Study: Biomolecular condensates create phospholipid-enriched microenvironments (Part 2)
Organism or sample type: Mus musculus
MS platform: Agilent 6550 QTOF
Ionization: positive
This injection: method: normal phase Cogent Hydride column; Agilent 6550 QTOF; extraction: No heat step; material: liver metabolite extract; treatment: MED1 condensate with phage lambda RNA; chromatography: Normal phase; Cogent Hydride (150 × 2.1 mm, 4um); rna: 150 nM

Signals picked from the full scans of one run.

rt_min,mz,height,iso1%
0.65,273.2,2.2e4,-
0.65,298.3,2.0e4,-
0.65,279.2,1.8e4,-
0.65,265.2,1.6e4,-
0.65,428.4,1.6e4,-
0.65,155.1,1.5e4,-
0.65,444.4,1.5e4,-
0.65,283.2,1.4e4,-
0.65,323.2,1.4e4,-
0.65,567.0,1.3e4,-
0.65,334.2,1.2e4,-
0.65,102.1,1.1e4,-
0.65,580.1,1.1e4,-
0.65,114.1,1.0e4,-
0.66,386.3,3.0e4,-
0.66,388.3,2.8e4,-
0.66,177.1,2.4e4,-
0.66,281.2,1.9e4,-
0.66,159.1,1.5e4,-
0.66,168.1,1.4e4,-
0.66,697.3,1.3e4,-
0.66,244.1,1.1e4,-
0.66,344.3,1.1e4,-
0.66,467.4,1.1e4,-
0.66,135.1,1.0e4,-
0.66,345.3,7.8e3,-
0.68,384.0,1.9e4,-
0.68,247.2,8.7e3,-
0.70,418.1,2.8e4,-
0.70,216.2,2.3e4,-
0.70,256.2,2.0e4,-
0.70,399.3,1.9e4,-
0.70,385.1,1.3e4,-
0.70,216.1,1.2e4,-
0.70,295.2,1.2e4,-
0.70,400.1,1.1e4,-
0.70,583.2,1.0e4,-
0.70,368.3,1.0e4,-
0.70,230.1,9.5e3,-
0.70,358.3,8.9e3,-
